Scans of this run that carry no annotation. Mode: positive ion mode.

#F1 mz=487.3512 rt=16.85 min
very strong [70-100%] at m/z 305.1180 429.3626 485.3936.
strong [30-70%] at m/z 163.0281 173.0300 212.0985 221.2095 229.1142 247.2693 264.1360 314.9921 358.1956 363.2042 388.4485 403.0847 413.2480 426.4988 430.4015 442.2310 443.3360 467.2957 468.3341.

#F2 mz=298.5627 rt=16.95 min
very strong [70-100%] at m/z 179.1153 195.0531 252.7617 269.2719 270.2092.
strong [30-70%] at m/z 214.0839 235.1157 253.0612 254.2400 256.2094 282.3344.
medium [10-30%] at m/z 199.0220 229.0825.
weak [0-10%] at m/z 154.1359.

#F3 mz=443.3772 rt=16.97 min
very strong [70-100%] at m/z 261.1001 306.8586 385.2320.
strong [30-70%] at m/z 275.0276 275.7495 283.2043 345.2361 357.1413 363.1660 367.1978 399.1927 411.2116 423.1492 424.2055 425.1889 426.3231 427.3030 441.3753.
medium [10-30%] at m/z 159.1435 260.1260 309.2222 398.8654.

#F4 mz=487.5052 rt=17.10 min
very strong [70-100%] at m/z 305.0960 471.2475.
strong [30-70%] at m/z 263.9872 315.1535 426.3856 429.3167 431.3463 441.2986 445.3194 468.3298.
medium [10-30%] at m/z 153.0994 256.2014 259.2274 264.2426 359.1266 371.3803 417.2948 442.1719 443.0122 460.2610 470.6508 472.3055.

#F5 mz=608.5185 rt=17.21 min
very strong [70-100%] at m/z 580.2726.
strong [30-70%] at m/z 354.9702 581.3528.
medium [10-30%] at m/z 268.9249 283.1381 321.1131 355.1577 396.1467 439.0560 467.2876 475.1801 545.2158 547.2887 548.4053 549.3271 551.2115 562.6876 582.2472 589.4167 590.5107 591.2714 591.4602.

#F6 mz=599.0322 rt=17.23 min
very strong [70-100%] at m/z 596.9949.
strong [30-70%] at m/z 317.2029.
medium [10-30%] at m/z 415.1805 430.8051 449.1395 511.1429 552.2524 553.3169 555.1923 579.3751 580.5127 581.2460 581.4214 597.3970.
weak [0-10%] at m/z 283.1629 343.2156 371.1543 415.3494 429.8173 463.7360 551.8939 595.3491.

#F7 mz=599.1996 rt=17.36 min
very strong [70-100%] at m/z 317.1620.
strong [30-70%] at m/z 371.1748 415.1680 555.1907 579.4424 581.3140 583.2180 596.9597 597.3097.
medium [10-30%] at m/z 318.2893 415.7762 430.7790 455.2151 463.7649 483.1164 493.2854 505.3015 507.3656 515.3353 527.2986 563.3101 580.4379.

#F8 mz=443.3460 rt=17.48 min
very strong [70-100%] at m/z 261.1656 306.8451 357.0713.
strong [30-70%] at m/z 173.1602 185.1365 275.7661 311.1704 323.2275 367.1340 367.3141 370.2822 374.2286 385.2271 399.2180 423.2362 424.1227 425.2170 426.2065 427.2318.
medium [10-30%] at m/z 288.7485 337.3586 398.2461.

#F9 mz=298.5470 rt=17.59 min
very strong [70-100%] at m/z 237.0538 252.1120 268.3033.
strong [30-70%] at m/z 111.1092 240.8967 244.0217 253.0221 262.0938 270.2031 281.1826.
medium [10-30%] at m/z 273.8344.
weak [0-10%] at m/z 217.2084.

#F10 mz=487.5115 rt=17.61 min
very strong [70-100%] at m/z 264.0821 305.1413 468.3586 469.2970 471.2618.
strong [30-70%] at m/z 273.2264 275.1302 281.2529 429.2896 440.7532 441.2514 443.0442 445.2176 470.3422.
medium [10-30%] at m/z 211.1886 308.0227 320.0531 338.7579 339.7806 371.2827 407.4634 423.7566.

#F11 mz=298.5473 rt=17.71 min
very strong [70-100%] at m/z 216.7908 237.2718 251.0527.
strong [30-70%] at m/z 252.7739 255.0844 268.2397 270.1152 270.3093 274.9280 281.2090.
medium [10-30%] at m/z 154.9576 222.8076 240.2092.
weak [0-10%] at m/z 219.1250 280.1112.

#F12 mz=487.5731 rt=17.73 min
very strong [70-100%] at m/z 305.1684.
strong [30-70%] at m/z 245.1029 429.3418 441.2211 463.5492 469.3159 471.2323.
medium [10-30%] at m/z 173.1639 205.1317 231.1382 264.1467 348.1616 352.6601 355.2723 385.1552 404.3331 405.1122 429.7740 431.1066 443.2141 468.2503 472.2719.

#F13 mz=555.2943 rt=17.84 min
very strong [70-100%] at m/z 513.2650 536.5304.
strong [30-70%] at m/z 371.2339 388.8004 511.2715 535.3412 538.4104 539.4036.
medium [10-30%] at m/z 175.1217 259.0422 493.1033 497.1665 508.2375 509.0479 512.3178 514.3004 515.2252 531.8398 535.7947 537.1072 537.5452 553.2440.

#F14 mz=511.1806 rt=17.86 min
very strong [70-100%] at m/z 327.1323 490.3129 495.2759.
strong [30-70%] at m/z 283.1639 378.3481 431.1707 465.3105 466.2523 469.1727 471.1179 489.2522 491.3121 492.2920 493.3283.
medium [10-30%] at m/z 177.1365 242.0720 377.2639 403.3044 427.1917 469.7924 499.2654 509.0718.

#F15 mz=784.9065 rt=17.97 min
very strong [70-100%] at m/z 602.4908 625.6158 687.0464 764.6251 765.5262 767.3237.
strong [30-70%] at m/z 399.2104 448.2093 481.1166 502.1482 541.1124 566.7407 653.3825 655.4171 684.4913 719.7984 737.7972 761.5434 763.1172 765.9804 766.5368 774.9897.

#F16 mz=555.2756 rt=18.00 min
very strong [70-100%] at m/z 536.4574 537.3448.
strong [30-70%] at m/z 371.1964 372.1234 511.1667 538.3103 539.3117.
medium [10-30%] at m/z 223.2289 305.0531 429.2093 493.8970 513.2686 514.3850 517.0545 532.0226 533.5278 535.1493 535.4000 537.5750 538.8177 540.1818 544.8971.

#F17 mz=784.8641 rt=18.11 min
very strong [70-100%] at m/z 764.4050 765.8980.
strong [30-70%] at m/z 344.2719 502.1730 505.2924 600.3402 614.4272 628.9285 721.1312 746.5242 747.4008 748.3953 762.8262 763.2775 763.5691 764.8138 767.4708 772.8977 773.3660 773.8192 782.1998 782.5807.

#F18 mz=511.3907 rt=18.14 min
very strong [70-100%] at m/z 327.2300 469.1524 495.4545.
strong [30-70%] at m/z 239.1783 261.1469 430.2223 433.2082 457.1725 466.2060 467.0429 468.3661 478.3990 482.2378 489.5679 490.0865 491.2168 493.1053 493.9561 494.3482 495.0373 503.4282 506.0423.

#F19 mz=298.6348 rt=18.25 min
very strong [70-100%] at m/z 279.1570 281.0746.
strong [30-70%] at m/z 179.1450 194.9596 197.0688 198.8488 199.9934 255.7244 256.9604 263.1125 275.7560 280.1191.
medium [10-30%] at m/z 161.0226 175.0527 216.9762 217.1862 253.1655 269.1473 270.3321 285.1469.

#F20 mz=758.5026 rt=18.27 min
very strong [70-100%] at m/z 703.2154 738.5555 740.7667.
strong [30-70%] at m/z 380.7861 415.0530 504.0544 573.6783 574.7275 624.0822 633.3993 640.1518 678.2825 692.0231 699.6325 712.2872 713.7555 727.0844 729.7095 732.2740 733.2340 739.2097 748.3524.

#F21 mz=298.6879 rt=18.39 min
very strong [70-100%] at m/z 162.0218 278.9105 279.1395 281.1542.
strong [30-70%] at m/z 182.9849 199.9595 217.8919 227.0847 238.9437 251.1451 254.0338 256.8033 260.0531 263.2331 268.0531 268.3104 276.9476 289.8968.
medium [10-30%] at m/z 177.0216 212.9741 261.1984 279.8963.

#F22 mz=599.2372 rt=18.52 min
very strong [70-100%] at m/z 555.2073 580.1909.
strong [30-70%] at m/z 220.9923 520.2900 537.2380 577.5255 580.5343 581.7330.
medium [10-30%] at m/z 405.1166 509.1949 514.6810 518.1729 519.1746 556.4019 570.6185 572.2188 574.3474 576.2412 576.6492 579.2417 582.7980 597.1663.

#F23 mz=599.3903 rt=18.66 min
very strong [70-100%] at m/z 555.1345.
strong [30-70%] at m/z 466.9937 500.1665 511.2027 537.1199 538.0433 551.6758 552.6642 559.7004 582.9571 594.0536.
medium [10-30%] at m/z 492.8087 497.4886 500.3627 526.2505 530.4747 536.8093 563.2406 576.8507 577.5316 580.2545 581.0710.

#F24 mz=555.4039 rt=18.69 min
very strong [70-100%] at m/z 371.0845 467.1707 475.1596 511.1931 524.8436 536.8008 541.8656.
strong [30-70%] at m/z 455.1461 481.0973 493.9545 496.1160 496.9898 499.2460 509.6961 523.1561 523.8394 527.6818 535.5471 536.5782 537.4915 538.0612 553.0411.

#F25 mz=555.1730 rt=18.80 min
very strong [70-100%] at m/z 511.3035 532.3221.
strong [30-70%] at m/z 301.1337 423.0685 433.2322 470.9648 475.2049 496.1990 496.9714 499.3143 507.7059 508.8265 509.6635 513.8049 522.2976 534.7545 536.1241 536.5498 538.9486 540.1573 544.9577 553.1083.

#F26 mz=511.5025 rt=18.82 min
very strong [70-100%] at m/z 467.2133 495.2822.
strong [30-70%] at m/z 448.9778 463.0977 465.8845 466.1739 472.5356 482.6599 485.7958 486.5156 488.1058 491.3494 491.8753 492.1139 492.4442 493.2877 494.0712 494.5884 498.3352 499.7195 501.3669 508.2072.

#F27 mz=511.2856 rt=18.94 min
very strong [70-100%] at m/z 431.1461 467.1581 470.7985 479.0259 489.6979 490.0771 493.1932 506.3256.
strong [30-70%] at m/z 356.2405 381.0227 398.0110 428.7406 435.0879 437.1497 485.5656 486.4081 487.1674 489.3284 491.3976 494.8651 498.5429 503.3329.

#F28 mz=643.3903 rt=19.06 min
very strong [70-100%] at m/z 497.6784 584.5682 611.5487.
strong [30-70%] at m/z 480.7098 564.8057 567.6465 600.3037 616.6937 620.1471 622.4279 623.3371 625.8971 626.2731 627.3344 640.9909.
medium [10-30%] at m/z 379.3649 443.2712 575.8374 597.7856 621.5838 625.1156 638.1190.

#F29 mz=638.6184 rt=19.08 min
very strong [70-100%] at m/z 621.2362.
strong [30-70%] at m/z 622.2468.
medium [10-30%] at m/z 402.9284 592.0223 592.8345 596.4282 605.3033.
weak [0-10%] at m/z 226.0216 352.8976 426.4282 427.2722 431.2405 489.1468 520.0840 537.6155 579.0231 585.0838 596.7772 609.9910 614.8385 620.5220 623.3029.

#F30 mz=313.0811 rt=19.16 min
very strong [70-100%] at m/z 123.1660 227.0924 292.9879 295.2251.
strong [30-70%] at m/z 161.1391 171.0842 212.0217 237.2796 238.7406 253.0842 257.0849 275.2094 279.0227 283.1470 289.8062 295.9025 299.3366.
medium [10-30%] at m/z 117.1001 187.0356 221.2311 247.0530 296.0801.

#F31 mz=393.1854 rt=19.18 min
very strong [70-100%] at m/z 268.1393.
medium [10-30%] at m/z 149.0314 267.1376 269.2462 279.0175 283.1472 335.2263.
weak [0-10%] at m/z 143.1072 166.0207 178.1163 183.1337 199.1199 213.0842 237.2010 251.0610 263.1288 265.1302 279.2862 281.2406 322.2722 376.3100 377.7718.

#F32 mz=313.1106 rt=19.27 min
very strong [70-100%] at m/z 109.0755 257.1948.
strong [30-70%] at m/z 139.1155 149.1779 168.9979 227.1469 233.2406 237.1047 241.1775 256.1472 264.2717.
medium [10-30%] at m/z 107.1340 171.0836 171.9898 186.9579 228.0841 253.1764 255.3028 267.2709 275.7713 293.3342 310.2124.

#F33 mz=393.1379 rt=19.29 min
very strong [70-100%] at m/z 268.1248.
strong [30-70%] at m/z 148.9783 267.1398 269.1223 336.8031.
medium [10-30%] at m/z 112.9812 143.0528 150.1143 171.1157 211.0999 212.9904 225.1137 251.0648 265.1152 279.0712 347.7809 365.6783 373.1780 375.2762 376.2280 386.2722 389.9592.

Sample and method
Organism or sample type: Fungi
Acquired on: amaZon X
Preparation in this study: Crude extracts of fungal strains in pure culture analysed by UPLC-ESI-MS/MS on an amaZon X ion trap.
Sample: method: UPLC-ESI-MS/MS, amaZon X; setting: root endosphere isolate; material: crude extract of pure fungal culture
Data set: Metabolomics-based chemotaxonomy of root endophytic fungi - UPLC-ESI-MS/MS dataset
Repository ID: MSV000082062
